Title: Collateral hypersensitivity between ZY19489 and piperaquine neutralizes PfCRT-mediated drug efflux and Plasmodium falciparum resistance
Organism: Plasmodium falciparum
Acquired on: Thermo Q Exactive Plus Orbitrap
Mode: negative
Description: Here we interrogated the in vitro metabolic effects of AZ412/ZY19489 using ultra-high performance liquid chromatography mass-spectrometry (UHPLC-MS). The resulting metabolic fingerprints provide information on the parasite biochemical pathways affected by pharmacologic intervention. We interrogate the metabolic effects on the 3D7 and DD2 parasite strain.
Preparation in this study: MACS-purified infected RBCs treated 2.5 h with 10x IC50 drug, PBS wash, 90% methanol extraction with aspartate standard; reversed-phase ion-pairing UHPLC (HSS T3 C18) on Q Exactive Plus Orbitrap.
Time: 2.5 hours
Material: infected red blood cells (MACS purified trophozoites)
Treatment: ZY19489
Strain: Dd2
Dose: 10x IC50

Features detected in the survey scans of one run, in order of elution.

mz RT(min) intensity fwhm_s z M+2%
392.264 17.26 1.9e5 8 1 -
401.339 17.26 9.6e4 19 1 -
391.268 17.27 8.9e4 8 1 32
404.287 17.30 8.8e4 11 - -
268.192 17.33 1.2e5 9 1 -
503.388 17.33 9.0e4 7 - -
434.272 17.33 8.4e4 8 1 -
382.258 17.33 8.3e4 8 1 -
250.182 17.33 8.0e4 8 1 -
459.381 17.34 8.6e4 6 1 -
317.245 17.36 2.6e5 7 1 -
333.151 17.36 7.4e4 11 - -
334.147 17.36 6.9e4 12 - -
324.255 17.38 2.6e5 8 1 -
529.423 17.38 1.6e5 7 1 -
303.193 17.38 8.8e4 11 1 -
403.282 17.40 1.2e5 6 - -
362.178 17.40 8.9e4 8 - -
342.229 17.41 3.1e5 9 1 -
274.166 17.42 5.9e5 9 1 -
264.138 17.42 1.9e5 8 1 35
388.271 17.42 8.4e4 8 1 -
310.239 17.43 6.1e5 8 1 2
499.413 17.44 1.9e5 6 1 -
429.371 17.45 1.3e5 14 1 -
332.262 17.46 2.0e5 14 1 11
376.269 17.46 1.7e5 12 1 -
351.266 17.46 1.3e5 10 1 -
375.273 17.46 9.0e4 11 1 33
352.248 17.46 7.9e4 12 1 -
261.135 17.48 1.7e5 8 1 -
660.246 17.50 8.5e4 7 1 -
256.120 17.54 2.7e5 7 1 -
892.408 17.54 2.3e5 7 1 12
445.700 17.54 1.2e5 7 2 -
264.034 17.54 8.6e4 65 - -
252.125 17.55 1.6e5 6 1 -
258.171 17.56 1.6e5 14 1 -
483.418 17.56 8.0e4 6 1 -
316.141 17.57 1.1e5 7 1 -
357.240 17.57 1.1e5 9 1 -
254.104 17.57 6.8e4 7 - -
334.186 17.62 1.3e5 7 1 -
270.135 17.63 4.1e5 13 1 -
271.240 17.63 1.8e5 8 1 -
331.261 17.63 1.0e5 10 - -
258.135 17.65 4.1e5 8 1 -
385.308 17.66 2.6e5 8 1 -
339.302 17.66 2.5e5 8 1 -
397.308 17.66 2.1e5 16 1 -
375.279 17.66 2.1e5 8 1 29
359.256 17.67 2.1e5 14 1 -
274.130 17.67 1.1e5 8 1 -
332.209 17.68 1.1e5 8 1 -
286.203 17.68 6.5e4 12 1 -
360.240 17.69 8.8e4 7 1 -
288.146 17.70 2.4e5 6 1 -
250.182 17.71 3.3e5 8 1 -
289.128 17.71 9.9e4 6 - -
321.183 17.71 9.8e4 7 1 -
277.193 17.71 8.3e4 8 1 -
255.172 17.71 6.8e4 42 - -
278.177 17.72 3.6e5 16 - -
293.140 17.72 2.8e5 7 1 -
338.198 17.72 2.1e5 7 1 -
269.188 17.72 1.1e5 11 1 -
379.297 17.72 1.0e5 6 1 -
273.171 17.73 6.4e4 7 - -
529.014 17.76 2.2e5 6 1 -
317.158 17.76 2.1e5 6 1 24
435.053 17.76 7.1e4 6 1 -
318.154 17.77 4.5e5 6 1 4
334.150 17.77 1.5e5 6 1 -
294.133 17.77 8.4e4 6 - -
333.153 17.77 7.4e4 6 - -
441.298 17.77 6.6e4 6 1 -
439.282 17.78 2.3e5 6 1 -
455.278 17.79 9.6e4 6 1 -
422.304 17.79 7.5e4 5 1 -
253.156 17.80 1.1e5 7 1 -
328.250 17.80 8.5e4 8 1 -
307.240 17.80 7.2e4 6 - -
260.187 17.81 7.4e4 39 - -
356.209 17.82 2.6e5 8 1 -
457.402 17.82 1.5e5 11 - -
332.262 17.83 2.5e5 6 1 7
266.213 17.83 1.1e5 7 1 -
376.269 17.83 1.0e5 6 - -
352.248 17.83 7.8e4 6 1 -
281.224 17.84 6.7e4 7 - -
256.167 17.84 6.6e4 6 - -
260.151 17.86 5.1e5 6 1 -
286.130 17.86 1.4e5 6 - -
453.444 17.86 6.7e4 6 1 -
338.271 17.87 3.6e5 6 1 -
700.314 17.87 1.1e5 5 1 -
261.135 17.88 4.4e5 5 1 -
279.019 17.88 6.7e4 5 - -
282.244 17.89 3.3e5 6 1 -
530.174 17.90 4.4e5 4 1 32
509.287 17.90 3.3e5 3 1 -
368.151 17.90 2.1e5 5 - -
367.154 17.90 1.5e5 5 - -
302.161 17.90 1.1e5 22 - -
294.133 17.90 1.1e5 11 - -
338.023 17.90 7.6e4 5 - -
282.135 17.91 3.3e5 6 1 -
502.179 17.91 1.0e5 3 - -
441.334 17.92 4.5e5 6 1 -
385.272 17.92 3.1e5 8 1 -
370.146 17.92 1.7e5 5 - -
334.166 17.92 9.8e4 9 - -
497.287 17.92 9.1e4 5 - -
270.135 17.93 5.3e5 6 1 -
350.921 17.93 2.3e5 92 - -
278.117 17.93 2.1e5 6 - -
374.178 17.93 2.0e5 6 - -
611.314 17.93 1.8e5 5 1 -
467.277 17.93 1.7e5 5 1 -
481.293 17.93 1.6e5 17 1 -
345.189 17.93 1.4e5 7 - -
459.308 17.93 1.3e5 6 - -
369.150 17.93 1.1e5 5 - -
402.177 17.93 1.1e5 8 - -
555.330 17.93 9.8e4 8 - -
539.334 17.93 9.6e4 8 1 -
466.329 17.93 9.5e4 5 - -
513.318 17.93 9.3e4 5 - -
553.350 17.93 9.2e4 5 - -
485.324 17.93 7.1e4 7 - -
413.301 17.93 7.0e4 6 - -
483.344 17.93 7.0e4 8 - -
280.114 17.93 6.9e4 6 - -
462.298 17.93 6.4e4 5 - -
359.166 17.94 5.9e5 7 - -
424.092 17.94 3.6e5 7 1 -
403.173 17.94 3.3e5 7 1 11
404.169 17.94 3.3e5 7 1 10
473.324 17.94 3.1e5 7 1 -
400.235 17.94 2.8e5 8 1 -
450.298 17.94 2.3e5 5 1 -
288.163 17.94 2.2e5 6 - -
413.294 17.94 2.0e5 6 - -
610.319 17.94 1.8e5 5 - -
509.324 17.94 1.7e5 6 1 -
336.161 17.94 1.4e5 5 1 49
471.344 17.94 1.3e5 6 1 -
483.308 17.94 1.3e5 7 1 -
324.122 17.94 1.2e5 6 - -
373.181 17.94 1.1e5 6 - -
468.345 17.94 1.1e5 6 1 -
567.307 17.94 9.7e4 4 1 25
497.324 17.94 8.3e4 13 - -
429.279 17.94 7.6e4 8 - -
566.311 17.94 7.5e4 4 - -
507.288 17.94 7.0e4 3 - -
609.322 17.94 7.0e4 4 - -
527.407 17.95 3.2e5 4 1 -
346.186 17.95 3.1e5 8 1 -
439.319 17.95 2.7e5 8 1 -
566.455 17.95 2.7e5 6 1 -
439.282 17.95 2.2e5 6 1 -
523.339 17.95 1.9e5 6 1 -
386.256 17.95 1.8e5 8 - -
290.158 17.95 1.8e5 7 - -
399.251 17.95 1.8e5 7 1 -
522.355 17.95 1.7e5 6 1 -
322.133 17.95 1.7e5 6 - -
467.313 17.95 1.6e5 6 1 17
511.339 17.95 1.4e5 8 1 -
494.324 17.95 1.4e5 5 1 -
358.170 17.95 1.3e5 6 - -
484.340 17.95 1.1e5 6 1 -
520.292 17.95 1.0e5 5 1 -
524.371 17.95 8.7e4 8 - -
541.350 17.95 8.3e4 7 1 -
540.366 17.95 7.9e4 7 - -
335.165 17.95 7.2e4 4 - -
441.298 17.95 7.1e4 17 - -
451.282 17.95 6.6e4 8 - -
724.414 17.95 6.6e4 5 - -
454.328 17.96 1.0e5 8 1 -
262.122 17.96 9.5e4 7 - -
495.309 17.96 8.4e4 7 1 38
330.177 17.97 4.0e5 9 - -
256.119 17.97 3.2e5 6 1 -
636.497 17.97 1.9e5 6 1 -
526.387 17.97 1.1e5 6 - -
257.151 17.97 9.3e4 8 - -
286.166 17.98 2.9e5 9 1 -
423.288 17.98 2.7e5 12 1 -
307.240 17.98 1.0e5 7 - -
327.193 17.98 1.0e5 18 - -
437.303 17.98 7.8e4 7 - -
471.308 17.99 1.6e5 9 1 -
294.244 17.99 9.3e4 7 - -
612.655 17.99 7.1e4 6 2 -
469.365 18.00 1.7e5 9 1 -
296.260 18.01 1.4e5 6 - -
409.344 18.01 7.8e4 10 1 -
507.345 18.02 3.8e5 6 1 -
306.193 18.02 1.2e5 21 1 -
442.207 18.02 7.6e4 5 - -
275.075 18.03 1.3e5 5 - -
370.223 18.03 1.2e5 8 - -
273.171 18.03 7.7e4 7 - -
328.177 18.04 1.3e5 22 - -
254.104 18.04 1.0e5 6 - -
356.281 18.04 9.6e4 8 - -
465.298 18.04 9.5e4 10 1 -
403.297 18.04 9.0e4 7 1 -
398.032 18.05 3.6e5 6 1 -
316.169 18.05 8.3e4 7 - -
308.128 18.06 5.7e5 6 1 33
321.154 18.06 1.5e5 6 - -
286.130 18.06 1.3e5 6 - -
335.147 18.06 1.3e5 6 - -
488.288 18.06 1.1e5 4 1 -
318.156 18.06 7.8e4 6 - -
320.158 18.06 7.2e4 6 - -
301.178 18.06 6.9e4 6 - -
276.182 18.06 6.8e4 9 - -
361.264 18.07 6.7e4 8 - -
347.181 18.08 9.3e4 6 - -
264.161 18.09 3.5e5 7 1 -
324.183 18.09 2.3e5 8 1 -
284.151 18.09 1.9e5 19 1 -
271.131 18.09 1.2e5 5 - -
293.115 18.10 2.2e5 5 1 -
252.088 18.12 1.8e5 5 1 -
284.115 18.12 1.2e5 6 - -
509.361 18.13 2.2e5 6 1 -
318.185 18.13 1.7e5 6 1 35
310.239 18.13 1.4e5 7 1 -
293.140 18.14 2.2e5 7 1 -
300.146 18.15 9.9e4 44 - -
283.175 18.16 1.1e5 17 - -
449.303 18.16 6.5e4 6 - -
299.271 18.17 3.9e5 8 1 -
282.244 18.17 2.9e5 6 1 -
345.277 18.17 1.2e5 9 - -
340.250 18.17 1.1e5 5 - -
343.261 18.18 4.8e5 11 1 -
354.285 18.18 1.4e5 7 - -
427.319 18.18 1.1e5 8 1 -
328.286 18.19 9.0e4 9 - -
523.412 18.19 7.5e4 6 - -
405.283 18.20 5.9e5 6 1 38
382.258 18.20 1.1e5 5 - -
404.287 18.20 6.8e4 6 - -
253.164 18.21 6.5e4 30 - -
281.224 18.22 7.6e4 7 - -
301.214 18.23 2.7e5 14 1 -
359.256 18.23 2.0e5 25 - -
254.104 18.23 1.2e5 6 - -
567.439 18.23 6.6e4 6 - -
316.177 18.24 3.9e5 6 1 -
380.248 18.24 2.8e5 6 1 -
326.234 18.24 2.4e5 6 1 -
370.224 18.24 2.2e5 6 1 -
360.240 18.24 2.0e5 9 1 -
404.300 18.24 2.0e5 6 1 17
567.475 18.24 1.8e5 5 1 -
541.423 18.24 1.7e5 4 1 -
388.292 18.24 1.5e5 6 - -
527.407 18.24 1.4e5 7 1 -
418.277 18.24 1.4e5 5 - -
517.423 18.24 1.3e5 5 1 -
529.423 18.24 1.2e5 6 1 -
584.538 18.24 1.1e5 5 1 -
526.459 18.24 1.0e5 5 - -
417.280 18.24 1.0e5 5 - -
583.470 18.24 1.0e5 8 1 -
350.269 18.24 9.8e4 5 - -
291.172 18.24 9.0e4 7 - -
568.507 18.24 7.9e4 5 - -
531.438 18.24 7.7e4 7 - -
301.177 18.24 7.3e4 5 - -
528.439 18.24 7.0e4 5 - -
461.287 18.24 6.5e4 6 - -
336.195 18.24 6.5e4 6 - -
514.412 18.24 6.4e4 5 - -
443.386 18.25 2.9e5 5 1 -
511.412 18.25 2.4e5 5 1 -
458.349 18.25 1.1e5 6 - -
269.151 18.25 9.8e4 8 - -
581.454 18.25 8.8e4 6 - -
403.304 18.25 8.6e4 5 - -
499.449 18.25 7.5e4 6 - -
582.486 18.25 6.5e4 7 - -
351.266 18.26 5.9e5 5 1 -
317.208 18.26 3.1e5 6 1 -
591.509 18.26 2.1e5 5 1 -
543.438 18.26 1.7e5 5 1 -
542.454 18.26 1.4e5 5 1 -
457.365 18.26 1.1e5 8 - -
344.281 18.26 1.0e5 6 - -
403.231 18.26 1.0e5 5 - -
252.197 18.26 8.9e4 6 - -
319.138 18.26 8.7e4 5 - -
432.219 18.26 8.4e4 6 - -
482.206 18.26 7.9e4 6 - -
332.208 18.26 7.4e4 7 - -
333.196 18.26 6.5e4 13 - -
330.265 18.26 6.5e4 7 - -
428.314 18.27 4.0e5 7 1 -
497.433 18.27 3.1e5 8 1 -
527.443 18.27 3.0e5 5 1 -
257.187 18.27 1.9e5 10 - -
404.227 18.27 1.8e5 6 1 -
351.034 18.27 1.2e5 5 - -
318.193 18.27 1.2e5 8 - -
321.154 18.27 1.0e5 6 - -
439.282 18.27 8.6e4 5 - -
524.407 18.27 8.1e4 6 - -
352.247 18.27 7.7e4 9 - -
597.413 18.27 7.3e4 5 - -
456.298 18.27 6.7e4 4 - -
348.201 18.28 4.6e5 6 1 -
485.324 18.28 4.5e5 5 1 -
347.168 18.28 4.5e5 8 1 28
541.350 18.28 2.8e5 5 1 -
347.205 18.28 2.2e5 6 - -
522.355 18.28 2.1e5 5 1 -
485.288 18.28 1.9e5 6 1 -
508.413 18.28 1.4e5 6 1 -
541.386 18.28 1.4e5 4 1 -
485.360 18.28 1.3e5 5 - -
376.157 18.28 1.3e5 8 - -
553.459 18.28 1.1e5 6 1 -
375.161 18.28 1.0e5 9 - -
255.124 18.28 9.7e4 8 - -
339.182 18.28 9.6e4 6 - -
419.168 18.28 6.5e4 7 - -
353.049 18.29 2.5e5 6 1 -
466.329 18.29 2.4e5 5 1 -
259.122 18.29 7.1e4 6 - -
471.345 18.30 1.2e5 5 1 -
447.299 18.31 2.0e5 5 1 -
471.308 18.31 1.4e5 8 1 -
357.162 18.31 7.8e4 7 - -
399.174 18.31 6.9e4 5 - -
314.271 18.33 8.3e4 11 - -
453.371 18.33 7.6e4 11 - -
265.156 18.33 7.3e4 6 - -
484.304 18.34 2.1e5 5 1 -
565.460 18.34 2.0e5 10 1 -
465.309 18.34 1.3e5 4 - -
295.155 18.34 1.0e5 8 - -
383.256 18.35 9.4e4 10 - -
316.169 18.35 9.4e4 5 - -
273.191 18.35 8.5e4 13 - -
347.181 18.36 1.8e5 5 - -
329.170 18.36 1.1e5 5 - -
372.204 18.36 9.4e4 6 - -
331.186 18.36 7.2e4 6 - -
610.192 18.37 7.4e4 6 2 -
297.182 18.38 1.7e5 11 1 -
299.234 18.38 1.2e5 8 - -
316.213 18.39 3.9e5 7 1 -
287.198 18.40 1.8e5 9 - -
323.162 18.40 7.6e4 6 - -
295.175 18.40 6.8e4 35 - -
468.309 18.41 6.3e5 4 1 -
298.943 18.41 5.9e5 4 - -
480.345 18.41 3.0e5 5 1 -
454.329 18.41 8.5e4 7 - -
261.171 18.41 6.7e4 8 - -
507.345 18.42 4.3e5 7 1 -
457.329 18.42 1.7e5 11 1 -
452.314 18.42 1.0e5 8 - -
360.162 18.43 6.0e5 6 1 7
284.151 18.43 4.6e5 6 1 -
359.166 18.43 4.3e5 6 1 13
469.293 18.43 2.5e5 6 1 -
540.366 18.43 2.4e5 5 1 -
524.371 18.43 2.0e5 12 1 -
485.341 18.43 1.9e5 6 1 -
511.340 18.43 1.7e5 6 1 -
539.335 18.43 1.6e5 8 1 -
400.235 18.43 1.6e5 8 - -
374.178 18.43 1.5e5 7 - -
282.136 18.43 1.4e5 17 - -
527.371 18.43 1.4e5 7 1 -
533.394 18.43 1.4e5 6 - -
497.324 18.43 1.4e5 6 1 -
256.229 18.43 1.2e5 8 - -
373.181 18.43 1.2e5 8 - -
358.170 18.43 1.1e5 5 - -
386.256 18.43 1.0e5 12 - -
495.309 18.43 8.4e4 8 - -
330.172 18.43 7.4e4 6 - -
459.308 18.43 6.5e4 8 - -
415.210 18.43 6.4e4 8 - -
510.355 18.43 6.4e4 6 - -
456.309 18.44 5.4e5 4 1 -
338.271 18.44 5.0e5 6 1 -
523.340 18.44 3.8e5 10 1 -
449.303 18.44 3.2e5 5 1 55
424.092 18.44 3.0e5 6 1 -
